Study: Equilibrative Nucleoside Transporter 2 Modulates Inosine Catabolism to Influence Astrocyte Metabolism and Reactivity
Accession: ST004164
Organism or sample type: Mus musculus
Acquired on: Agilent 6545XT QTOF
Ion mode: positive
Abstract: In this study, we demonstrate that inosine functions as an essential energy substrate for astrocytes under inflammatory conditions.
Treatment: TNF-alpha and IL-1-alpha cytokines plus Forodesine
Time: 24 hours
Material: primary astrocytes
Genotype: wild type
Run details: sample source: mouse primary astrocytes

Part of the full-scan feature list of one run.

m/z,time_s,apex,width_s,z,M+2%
779.245,484,4.5e2,15,-,-
427.376,484,3.5e2,3,-,-
156.961,484,3.1e2,4,-,-
1071.841,485,3.0e2,5,-,-
154.086,485,2.7e2,2,-,-
857.270,485,6.1e2,16,2,-
953.079,485,5.5e2,19,-,-
210.196,485,3.8e2,31,-,-
108.044,485,3.5e2,3,-,-
116.071,486,3.3e2,7,-,-
425.362,486,3.3e2,25,-,-
953.190,486,2.8e2,5,-,-
952.856,486,9.1e2,19,-,-
952.299,486,7.7e2,21,3,-
182.081,486,3.5e2,6,-,-
137.097,486,3.0e2,3,-,-
857.672,487,5.3e2,14,-,-
1071.461,487,5.0e2,15,-,-
156.139,487,3.6e2,14,-,-
447.343,487,2.8e2,7,-,-
952.411,487,1.2e3,15,-,-
714.896,487,6.7e2,20,-,-
1071.335,487,3.9e2,17,-,-
955.297,487,3.5e2,7,-,-
142.122,487,3.1e2,5,-,-
781.426,488,2.9e2,6,-,-
779.337,488,7.7e2,21,-,-
779.977,488,4.9e2,9,-,-
910.051,488,4.9e2,10,-,-
954.853,488,3.7e2,16,-,-
119.087,488,3.4e2,19,-,-
952.745,489,1.2e3,22,-,-
779.428,489,1.2e3,12,-,-
714.727,489,8.7e2,22,-,-
779.884,489,7.5e2,23,-,-
714.475,489,5.4e2,15,3,-
123.055,489,3.6e2,19,-,-
781.517,489,3.5e2,11,-,-
391.284,489,3.2e2,5,-,-
165.054,489,2.9e2,6,-,-
779.611,489,1.3e3,19,-,-
147.169,489,3.0e2,8,-,-
954.964,490,7.0e2,14,-,-
714.560,490,6.8e2,17,-,-
909.828,490,3.9e2,3,-,-
121.064,490,3.9e2,8,-,-
112.077,490,3.3e2,14,-,-
857.371,491,6.5e2,25,-,-
1071.711,491,5.4e2,17,-,-
819.047,491,4.6e2,4,-,-
910.165,492,5.7e2,6,-,-
909.940,492,4.8e2,7,-,-
910.277,492,2.8e2,6,-,-
819.149,492,3.3e2,3,-,-
157.169,493,3.0e2,11,-,-
223.046,493,2.4e2,3,-,-
1071.585,493,4.5e2,22,-,-
909.828,493,4.2e2,2,-,-
315.239,495,3.7e2,7,-,-
125.071,495,3.6e2,59,-,-
107.086,496,3.9e2,50,-,-
195.122,496,3.6e2,17,-,-
183.102,497,3.0e2,5,-,-
100.076,498,4.1e2,22,-,-
251.982,499,2.9e2,6,-,-
320.873,499,2.7e2,8,-,-
992.120,499,6.9e2,16,-,-
119.087,499,3.5e2,13,-,-
375.098,499,2.8e2,2,-,-
763.324,500,4.1e2,9,-,-
902.294,500,4.3e2,13,-,-
992.020,501,6.9e2,13,-,-
109.064,501,5.3e2,13,-,-
827.103,501,3.7e2,7,-,-
991.919,501,6.1e2,16,-,-
991.818,501,4.9e2,13,-,-
826.852,501,4.5e2,18,-,-
84.045,501,4.3e2,35,-,-
116.071,501,4.3e2,15,-,-
128.126,501,4.2e2,7,-,-
156.961,501,3.7e2,14,-,-
902.110,502,6.2e2,19,-,-
826.937,502,5.6e2,9,-,-
826.685,502,3.7e2,5,-,-
108.044,502,3.0e2,10,-,-
901.927,502,6.5e2,13,-,-
901.838,502,6.3e2,13,-,-
121.040,502,3.7e2,13,-,-
708.945,502,2.9e2,4,-,-
902.021,503,6.6e2,15,-,-
826.769,503,5.5e2,13,-,-
992.320,503,5.2e2,18,-,-
375.098,503,3.0e2,5,-,-
708.801,504,3.4e2,6,-,-
115.076,504,3.9e2,12,-,-
763.168,504,3.8e2,5,-,-
902.201,505,5.3e2,14,-,-
195.138,505,3.5e2,34,-,-
992.220,505,5.5e2,20,-,-
165.054,505,2.8e2,15,-,-
182.082,506,2.6e2,5,-,-
73.084,506,3.1e2,10,-,-
827.018,507,6.3e2,14,-,-
128.126,507,3.7e2,2,-,-
99.099,507,3.4e2,10,-,-
708.875,508,4.9e2,3,-,-
195.123,508,3.8e2,10,-,-
425.362,508,3.6e2,11,-,-
427.377,508,3.3e2,5,-,-
137.097,508,3.3e2,11,-,-
111.080,509,6.2e2,22,-,-
183.102,509,3.4e2,13,-,-
413.265,509,3.3e2,12,-,-
337.141,510,3.0e2,6,-,-
212.128,511,2.8e2,3,-,-
85.065,512,2.5e2,3,-,-
123.055,514,4.1e2,5,-,-
121.040,514,2.9e2,7,-,-
902.019,514,4.6e2,10,-,-
425.362,514,2.8e2,6,-,-
137.097,515,3.6e2,2,-,-
156.139,515,3.5e2,6,-,-
139.095,516,3.2e2,8,-,-
142.122,517,2.9e2,8,-,-
123.055,517,2.9e2,3,-,-
124.076,519,4.0e2,5,-,-
113.109,519,3.3e2,17,-,-
169.133,519,2.8e2,8,-,-
222.113,519,8.8e2,355,-,-
73.085,519,4.4e2,17,-,-
165.054,519,3.7e2,11,-,-
195.122,520,3.3e2,3,-,-
128.126,521,4.5e2,40,-,-
210.196,521,3.0e2,12,-,-
109.064,521,5.5e2,4,-,-
686.283,521,5.3e2,20,-,-
902.204,521,3.5e2,5,-,-
195.138,521,3.1e2,2,-,-
183.101,522,3.6e2,3,-,-
98.060,522,3.5e2,6,-,-
129.102,522,3.4e2,9,-,-
263.146,522,7.8e2,19,-,-
99.099,522,2.7e2,9,-,-
130.142,523,3.8e2,42,-,-
707.262,524,5.7e2,16,-,-
100.076,524,4.1e2,23,-,-
123.117,524,3.1e2,6,-,-
152.070,524,3.0e2,7,-,-
142.142,524,3.6e2,26,-,-
992.020,524,3.5e2,6,-,-
320.873,524,3.0e2,3,-,-
401.151,524,2.4e2,4,-,-
105.103,525,5.7e2,12,-,-
124.077,525,4.5e2,6,-,-
112.076,525,3.9e2,26,-,-
137.097,525,3.7e2,4,-,-
114.092,525,3.8e2,21,-,-
511.199,525,3.8e2,13,-,-
157.134,526,6.0e2,14,-,-
177.094,526,3.0e2,8,-,-
136.062,526,2.6e2,4,-,-
86.060,527,1.1e3,113,-,-
109.065,527,4.1e2,6,-,-
140.126,527,3.4e2,8,-,-
391.284,527,3.1e2,4,-,-
425.362,528,2.9e2,14,-,-
400.649,528,5.0e2,12,-,-
83.050,529,3.0e2,7,-,-
55.054,530,5.3e2,67,-,-
901.928,530,3.9e2,4,-,-
275.208,531,6.1e2,11,-,-
137.097,531,3.6e2,23,-,-
123.117,531,2.5e2,5,-,-
125.071,532,3.4e2,3,-,-
98.060,532,3.4e2,2,-,-
337.141,532,3.0e2,5,-,-
123.055,532,2.8e2,7,-,-
210.196,532,2.8e2,9,-,-
413.265,532,3.1e2,10,-,-
155.108,532,2.6e2,6,-,-
108.044,533,3.1e2,3,-,-
138.951,533,3.7e2,25,-,-
129.102,533,3.0e2,6,-,-
165.054,534,3.3e2,7,-,-
195.138,535,3.6e2,35,-,-
195.122,535,3.7e2,20,-,-
125.096,535,2.9e2,3,-,-
100.076,536,4.4e2,59,-,-
116.071,536,3.6e2,33,-,-
111.081,536,5.1e2,18,-,-
156.139,536,4.8e2,21,-,-
182.081,536,3.9e2,15,-,-
111.044,537,3.3e2,13,-,-
129.102,538,3.4e2,10,-,-
124.076,539,4.0e2,11,-,-
115.076,540,4.0e2,52,-,-
123.117,540,3.5e2,4,-,-
152.070,541,3.5e2,17,-,-
73.085,542,2.4e2,5,-,-
125.071,542,3.4e2,32,-,-
99.099,542,2.7e2,3,-,-
81.913,543,6.7e2,171,-,-
182.081,543,3.4e2,20,-,-
413.265,544,3.2e2,5,-,-
108.044,545,2.9e2,4,-,-
121.040,545,2.9e2,4,-,-
251.982,545,2.7e2,4,-,-
252.162,546,6.0e2,11,-,-
140.126,546,3.5e2,12,-,-
124.085,546,2.4e2,4,-,-
447.343,546,3.1e2,7,-,-
330.232,547,1.1e3,42,-,-
551.327,548,6.0e2,19,-,-
142.122,548,2.9e2,5,-,-
183.102,548,2.5e2,2,-,-
142.142,549,3.5e2,6,-,-
320.874,549,3.3e2,15,-,-
195.122,551,3.6e2,11,-,-
98.975,551,3.6e2,3,-,-
112.076,551,3.0e2,9,-,-
121.040,552,2.9e2,5,-,-
121.065,553,2.5e2,3,-,-
447.343,553,3.1e2,7,-,-
73.085,553,2.6e2,3,-,-
122.096,554,5.9e2,253,-,-
109.064,555,5.3e2,5,-,-
152.070,555,2.9e2,14,-,-
55.054,556,3.8e2,12,-,-
129.102,556,3.3e2,6,-,-
375.098,557,3.7e2,29,-,-
116.071,558,5.1e2,32,-,-
137.097,558,4.7e2,4,-,-
84.045,558,3.8e2,21,-,-
98.975,558,3.6e2,11,-,-
85.066,558,2.6e2,5,-,-
93.070,559,8.4e2,266,-,-
112.076,560,3.3e2,11,-,-
111.044,560,2.7e2,4,-,-
108.081,561,3.1e2,11,-,-
165.054,562,3.4e2,4,-,-
183.102,562,3.1e2,10,-,-
128.126,562,2.8e2,5,-,-
115.076,563,4.0e2,10,-,-
413.265,564,3.9e2,23,-,-
195.122,565,3.2e2,12,-,-
425.362,565,2.9e2,14,-,-
142.142,565,2.7e2,2,-,-
78.985,565,1.1e3,182,-,-
119.087,565,3.6e2,30,-,-
447.343,565,3.2e2,3,-,-
391.284,565,3.2e2,21,-,-
202.105,566,3.6e2,4,-,-
195.138,566,3.5e2,6,-,-
251.982,567,3.9e2,20,-,-
108.044,568,3.2e2,9,-,-
108.080,568,3.0e2,8,-,-
430.161,569,2.5e2,4,-,-
124.076,570,3.7e2,4,-,-
337.142,570,3.2e2,18,-,-
121.040,570,2.8e2,7,-,-
152.070,570,3.2e2,7,-,-
142.142,571,4.0e2,6,-,-
112.076,571,3.5e2,9,-,-
70.065,571,3.1e2,9,-,-
111.080,572,6.2e2,36,-,-
156.139,572,4.4e2,20,-,-
430.159,573,2.9e2,3,-,-
183.101,575,3.6e2,7,-,-
55.054,576,4.7e2,23,-,-
320.873,576,3.3e2,22,-,-
125.071,576,3.2e2,6,-,-
137.097,577,4.1e2,17,-,-
130.142,577,3.8e2,4,-,-
205.035,577,6.1e2,137,-,-
83.050,577,3.3e2,3,-,-
111.044,578,3.6e2,12,-,-
155.107,578,3.1e2,8,-,-
447.343,578,2.9e2,9,-,-
154.086,578,2.6e2,4,-,-
375.098,578,2.8e2,6,-,-
91.054,579,5.5e2,48,-,-
123.116,579,3.9e2,4,-,-
109.065,582,5.4e2,11,-,-
119.087,583,3.5e2,25,-,-
84.045,583,4.1e2,152,-,-
125.096,583,3.1e2,2,-,-
203.223,584,3.2e2,3,-,-
320.873,584,3.1e2,12,-,-
101.060,585,4.0e2,94,-,-
195.138,586,3.7e2,42,-,-
108.080,586,3.2e2,19,-,-
98.975,586,3.9e2,2,-,-
138.951,587,4.7e2,137,-,-
182.081,587,4.2e2,27,-,-
70.066,587,3.3e2,5,-,-
111.081,588,6.1e2,19,-,-
124.076,588,3.2e2,4,-,-
156.139,588,4.0e2,28,-,-
195.122,588,2.9e2,4,-,-
375.097,588,2.9e2,4,-,-
107.086,589,4.5e2,44,-,-
123.055,589,3.8e2,12,-,-
438.099,589,2.6e2,2,-,-
436.111,589,3.1e2,7,-,-
251.982,590,3.6e2,18,-,-
125.071,590,3.1e2,11,-,-
112.076,590,4.7e2,15,-,-
55.054,591,4.1e2,20,-,-
223.045,591,3.9e2,111,-,-
165.054,591,3.5e2,7,-,-
156.961,592,5.5e2,167,-,-
288.087,593,2.8e2,2,-,-
202.105,593,2.7e2,9,-,-
235.060,595,5.5e2,161,-,-
375.098,595,2.4e2,4,-,-
337.141,595,3.0e2,4,-,-
114.091,595,2.7e2,3,-,-
116.071,596,3.5e2,8,-,-
183.102,596,3.4e2,3,-,-
129.102,596,3.7e2,14,-,-
154.086,596,3.2e2,2,-,-
320.873,596,2.8e2,5,-,-
121.040,597,4.1e2,4,-,-
391.284,597,2.9e2,6,-,-
70.066,597,3.5e2,4,-,-
108.044,598,3.0e2,7,-,-
202.105,598,2.5e2,4,-,-
128.070,598,5.3e2,24,-,-
125.071,598,2.9e2,4,-,-
124.076,599,3.9e2,15,-,-
111.044,599,2.9e2,4,-,-
165.054,599,3.0e2,2,-,-
183.102,599,2.8e2,3,-,-
430.160,600,2.7e2,14,-,-
114.092,600,2.6e2,3,-,-
375.098,601,3.1e2,10,-,-
436.111,601,2.6e2,6,-,-
85.065,602,3.1e2,4,-,-
121.064,602,3.0e2,6,-,-
98.975,602,3.9e2,7,-,-
123.117,602,3.4e2,14,-,-
108.080,602,2.9e2,5,-,-
153.138,603,4.2e2,14,-,-
111.044,603,2.5e2,4,-,-
337.141,604,3.1e2,9,-,-
427.376,604,2.4e2,8,-,-
183.102,605,3.5e2,10,-,-
70.066,606,4.5e2,16,-,-
116.071,606,3.3e2,8,-,-
119.087,607,3.6e2,9,-,-
108.080,607,3.0e2,5,-,-
140.126,608,3.1e2,7,-,-
125.071,608,3.6e2,11,-,-
391.284,609,3.0e2,10,-,-
447.344,609,3.3e2,33,-,-
109.065,610,5.2e2,17,-,-
154.087,610,3.1e2,5,-,-
243.218,611,9.6e2,33,-,-
152.070,612,4.0e2,54,-,-
436.110,612,2.9e2,3,-,-
137.097,612,3.7e2,13,-,-
121.064,612,2.7e2,4,-,-
195.122,613,3.5e2,11,-,-
108.044,613,3.0e2,3,-,-
139.094,613,2.7e2,4,-,-
124.076,614,4.8e2,28,-,-
143.154,615,3.3e2,6,-,-
55.054,615,3.4e2,6,-,-
382.876,615,3.0e2,6,-,-
251.982,616,3.2e2,34,-,-
109.064,616,5.0e2,5,-,-
375.098,617,2.7e2,3,-,-
165.054,617,3.7e2,9,-,-
160.901,618,3.8e2,7,-,-
436.111,618,2.8e2,8,-,-
108.080,618,4.2e2,8,-,-
111.044,618,3.3e2,3,-,-
111.081,619,5.5e2,19,-,-
101.060,619,5.4e2,31,-,-
100.076,619,4.2e2,92,-,-
142.142,619,2.6e2,6,-,-
123.117,620,3.5e2,3,-,-
281.048,620,7.4e2,183,-,-
184.074,621,3.6e2,3,-,-
180.102,621,3.2e2,3,-,-
182.081,622,3.8e2,75,-,-
121.040,622,3.3e2,9,-,-
70.066,622,4.1e2,20,-,-
391.284,622,2.9e2,11,-,-
212.128,622,2.5e2,3,-,-
427.376,623,3.3e2,14,-,-
137.097,623,4.0e2,12,-,-
320.874,623,2.4e2,3,-,-
108.044,624,3.7e2,7,-,-
55.054,624,2.9e2,6,-,-
112.076,625,4.3e2,38,-,-
116.071,625,3.4e2,27,-,-
195.122,625,3.3e2,5,-,-
153.138,627,4.4e2,44,-,-
121.064,628,3.6e2,6,-,-
